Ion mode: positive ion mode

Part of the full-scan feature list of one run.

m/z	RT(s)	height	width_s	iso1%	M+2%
513.514	1065	1.9e1	3	-	-
574.531	1066	6.0e1	11	-	-
700.643	1066	5.8e1	10	-	-
510.497	1066	5.1e1	7	-	-
525.501	1066	4.4e1	4	-	-
679.681	1066	4.3e1	4	-	-
496.487	1066	3.6e1	4	-	-
556.571	1066	3.3e1	5	-	-
663.467	1066	2.8e1	4	-	-
666.588	1066	2.7e1	3	-	-
494.470	1066	2.6e1	3	-	-
273.167	1066	2.3e1	8	-	-
541.450	1066	2.0e1	8	-	-
675.645	1066	6.2e1	6	-	-
699.624	1066	5.0e1	6	-	-
520.480	1066	4.1e1	4	-	-
465.403	1066	1.7e1	5	-	-
614.547	1067	5.9e1	4	-	-
586.523	1067	5.0e1	3	-	-
366.321	1067	1.9e1	4	-	-
527.421	1067	1.7e1	6	-	-
515.422	1067	1.5e1	3	-	-
362.935	1067	1.5e1	4	-	-
614.537	1067	5.7e1	6	-	-
503.429	1067	2.7e1	4	-	-
147.987	1067	2.7e1	7	-	-
724.663	1068	4.6e1	6	-	-
765.721	1068	1.7e1	3	-	-
312.894	1069	4.9e1	2	-	-
178.993	1070	3.8e1	4	-	-
516.737	1070	2.8e1	4	-	-
126.966	1070	3.8e1	3	-	-
240.893	1070	3.1e1	5	-	-
358.810	1071	5.2e1	7	-	-
124.957	1071	3.8e1	7	-	-
171.990	1071	4.4e1	3	-	-
139.467	1071	1.8e1	4	-	-
458.720	1072	3.1e1	4	-	-
144.983	1072	3.0e1	6	-	-
664.550	1072	1.0e1	3	-	-
425.762	1073	4.2e1	4	-	-
354.836	1073	3.2e1	4	-	-
255.917	1073	2.2e1	5	-	-
491.706	1073	1.3e1	3	-	-
151.980	1073	1.5e1	3	-	-
133.929	1074	4.6e1	4	-	-
384.741	1074	1.6e1	5	-	-
448.726	1074	1.5e1	4	-	-
293.854	1074	3.7e1	4	-	-
479.715	1075	2.1e1	5	-	-
130.011	1075	1.2e1	4	-	-
166.985	1075	8.3e0	3	-	-
420.788	1076	3.5e1	3	-	-
153.982	1076	2.4e1	5	-	-
131.974	1076	2.2e1	4	-	-
129.952	1076	2.0e1	8	-	-
156.969	1076	5.6e1	17	-	-
201.005	1076	3.8e1	9	-	-
130.014	1076	1.0e1	4	-	-
155.986	1077	2.6e1	5	-	-
127.457	1077	1.7e1	9	-	-
642.664	1077	1.2e1	4	-	-
126.959	1077	3.4e1	5	-	-
494.812	1077	3.4e1	8	-	-
140.960	1077	2.9e1	3	-	-
109.020	1077	1.9e1	16	-	-
410.780	1077	1.1e1	5	-	-
112.959	1078	6.1e1	19	-	-
304.892	1078	5.0e1	10	-	-
176.973	1078	2.6e1	10	-	-
148.474	1078	1.0e1	4	-	-
101.510	1078	7.8e0	5	-	-
115.969	1078	4.7e1	10	-	-
512.824	1078	4.1e1	9	-	-
146.978	1079	2.0e1	4	-	-
122.969	1079	1.3e1	6	-	-
143.958	1079	3.3e1	3	-	-
276.899	1080	2.6e1	3	-	-
136.462	1080	1.4e1	11	-	-
160.963	1080	1.0e1	5	-	-
149.955	1080	3.8e1	7	-	-
406.787	1080	2.3e1	8	-	-
316.810	1080	1.4e1	4	-	-
112.518	1080	7.3e0	3	-	-
513.835	1081	1.1e1	4	-	-
130.004	1081	9.1e0	4	-	-
480.718	1081	3.7e1	13	-	-
138.988	1081	2.0e1	5	-	-
597.645	1081	1.9e1	7	-	-
334.787	1081	1.7e1	6	-	-
110.519	1082	4.5e1	12	-	-
131.973	1082	2.9e1	3	-	-
271.895	1082	1.2e1	4	-	-
595.652	1082	1.0e1	4	-	-
112.015	1082	3.0e1	5	-	-
137.991	1082	1.7e1	2	-	-
153.954	1082	1.4e1	6	-	-
330.784	1082	8.1e0	4	-	-
241.886	1083	6.2e1	3	-	-
318.798	1083	3.8e1	4	-	-
